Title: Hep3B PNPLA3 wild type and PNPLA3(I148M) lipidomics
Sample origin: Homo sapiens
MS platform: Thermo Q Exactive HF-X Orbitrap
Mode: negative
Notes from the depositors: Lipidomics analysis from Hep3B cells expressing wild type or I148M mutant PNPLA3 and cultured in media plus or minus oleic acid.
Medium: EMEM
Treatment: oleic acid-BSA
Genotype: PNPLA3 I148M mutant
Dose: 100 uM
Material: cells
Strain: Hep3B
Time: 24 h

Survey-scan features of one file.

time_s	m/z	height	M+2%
993	898.699	7.7e4	-
994	1291.862	1.1e5	37
994	249.030	4.5e4	-
995	248.886	3.9e4	-
996	835.682	7.2e4	-
996	776.602	6.9e4	-
996	708.615	5.9e4	-
996	1206.809	5.7e4	-
996	662.610	4.1e4	-
996	1044.857	4.0e4	-
997	730.576	3.0e5	14
997	1208.823	7.4e4	-
997	242.995	4.2e4	-
998	786.602	2.0e5	-
998	719.587	8.9e4	-
998	348.954	4.2e4	-
998	861.593	4.2e4	-
999	485.000	1.3e5	-
999	588.898	5.3e4	-
1000	834.679	1.9e5	-
1000	1397.887	1.1e5	-
1000	214.395	9.7e4	-
1000	647.466	7.3e4	-
1000	728.642	6.2e4	-
1000	312.172	5.7e4	-
1000	624.593	1.1e5	-
1000	848.617	1.1e5	-
1000	267.010	5.3e4	-
1001	778.658	1.9e5	-
1001	697.960	1.5e5	-
1001	687.341	1.5e5	-
1001	204.940	1.2e5	-
1001	766.760	7.8e4	-
1001	688.330	7.7e4	-
1001	528.469	7.5e4	-
1001	796.631	7.3e4	-
1001	754.532	6.9e4	-
1001	302.831	6.2e4	-
1001	1191.783	6.2e4	-
1001	777.549	6.1e4	-
1001	362.941	5.1e4	-
1002	1340.239	2.1e5	-
1002	692.290	1.7e5	-
1002	1330.212	1.6e5	76
1002	214.400	1.1e5	-
1002	1086.729	1.0e5	-
1002	859.629	8.3e4	-
1002	514.893	8.3e4	-
1002	654.605	6.8e4	-
1002	269.212	4.2e4	-
1002	235.931	4.1e4	-
1002	400.909	4.1e4	-
1003	972.737	1.4e5	-
1003	876.649	7.9e4	-
1003	722.591	7.2e4	-
1004	712.620	5.0e4	-
1005	836.617	2.4e5	22
1005	1001.843	6.6e4	-
1006	991.902	1.1e5	-
1006	981.651	1.0e5	-
1006	1125.848	7.1e4	-
1007	913.663	2.8e5	-
1007	1059.890	9.6e4	30
1007	940.671	7.9e4	-
1007	738.582	3.8e4	-
1007	1030.870	3.8e4	-
1008	300.096	1.3e5	-
1009	758.607	1.2e5	-
1009	732.592	6.0e4	-
1009	1049.638	4.9e4	-
1009	742.632	4.6e4	-
1010	1182.810	1.2e5	26
1010	848.685	8.3e4	-
1010	778.638	6.7e4	-
1010	900.650	6.5e4	-
1010	950.691	1.9e5	-
1010	899.695	4.0e4	-
1011	678.604	6.0e4	-
1011	915.670	4.8e4	-
1012	780.582	3.2e5	-
1012	785.653	1.1e5	-
1012	640.581	7.1e4	-
1012	705.577	6.4e4	-
1012	742.539	4.6e4	-
1013	214.395	7.3e4	-
1013	285.207	3.8e4	-
1014	809.640	1.1e5	-
1014	708.607	9.4e4	-
1014	741.653	8.5e4	-
1014	868.605	8.1e4	-
1014	850.633	5.5e4	-
1014	387.103	4.3e4	-
1015	716.617	3.8e4	-
1015	786.530	3.8e4	-
1016	873.701	4.6e4	-
1017	962.608	2.0e5	16
1017	782.612	6.9e4	-
1017	940.624	6.7e4	-
1017	764.606	6.4e4	-
1017	1057.749	4.9e4	-
1017	812.585	4.5e4	-
1017	743.633	4.4e4	-
1018	762.601	2.1e5	-
1018	1030.596	1.0e5	-
1018	956.591	7.0e4	-
1018	824.620	6.8e4	-
1018	1098.582	5.6e4	-
1018	1024.578	5.4e4	-
1018	806.588	4.2e4	-
1018	1044.856	3.8e4	-
1019	748.608	2.4e5	13
1019	680.620	2.4e5	17
1019	1194.809	2.0e5	34
1019	1083.763	1.9e5	31
1019	774.623	1.2e5	-
1019	796.630	5.5e4	-
1019	864.649	3.8e4	-
1020	706.636	1.7e5	-
1020	696.613	5.7e4	-
1022	872.695	1.0e5	-
1023	520.910	1.2e5	-
1023	942.622	8.5e4	-
1023	1097.860	4.2e4	-
1023	847.666	1.4e5	-
1023	920.676	6.9e4	-
1023	248.890	3.9e4	-
1024	810.682	2.4e5	-
1024	873.678	1.4e5	-
1024	992.664	1.1e5	-
1024	848.657	9.9e4	-
1024	368.961	7.4e4	-
1024	825.687	5.6e4	-
1025	766.618	1.5e5	-
1025	771.640	8.0e4	-
1025	1479.890	5.2e4	-
1025	539.505	5.1e4	-
1025	1021.683	5.0e4	-
1025	248.945	4.5e4	-
1025	844.645	4.2e4	-
1026	774.601	2.2e5	-
1026	1411.904	1.9e5	47
1026	698.631	1.1e5	-
1026	372.901	5.0e4	-
1026	983.732	4.4e4	-
1027	953.694	1.5e5	18
1027	778.611	9.9e4	-
1027	701.511	3.7e4	-
1028	486.997	4.8e4	-
1029	868.605	2.7e5	-
1029	936.594	1.1e5	-
1029	847.689	1.0e5	-
1029	685.506	6.8e4	-
1029	1059.765	5.2e4	-
1029	789.548	4.9e4	-
1029	242.994	4.5e4	-
1030	744.595	6.8e4	-
1030	1224.820	5.0e4	-
1030	721.586	4.7e4	-
1030	838.634	4.4e4	-
1032	1009.748	2.1e5	20
1032	848.695	3.9e4	-
1033	762.601	1.7e5	-
1033	696.607	1.0e5	37
1033	723.626	9.6e4	-
1033	690.641	5.6e4	-
1033	736.647	5.1e4	-
1034	668.621	2.8e5	-
1034	736.611	2.2e5	14
1034	804.633	5.5e4	-
1034	846.620	4.9e4	-
1035	872.639	2.8e5	-
1035	510.497	9.4e4	-
1035	212.964	3.9e4	-
1036	713.538	5.7e4	-
1036	956.658	3.9e4	-
1037	918.618	1.5e5	20
1037	1035.764	8.9e4	-
1037	705.576	5.5e4	-
1037	986.608	5.4e4	-
1038	695.638	5.7e4	-
1038	580.576	3.9e4	-
1039	915.690	3.1e5	10
1039	876.646	2.2e5	23
1039	873.641	1.5e5	-
1039	897.680	9.9e4	-
1039	359.071	4.7e4	-
1040	1029.869	1.3e5	-
1040	1001.841	1.1e5	67
1040	890.671	1.1e5	-
1040	778.639	7.1e4	-
1040	982.673	5.9e4	-
1040	847.663	4.7e4	-
1040	650.517	4.2e4	-
1041	799.668	3.6e5	-
1041	991.902	1.5e5	24
1041	1125.850	8.2e4	-
1041	917.650	6.6e4	-
1041	795.635	6.6e4	-
1041	710.650	5.2e4	-
1041	1011.641	5.0e4	-
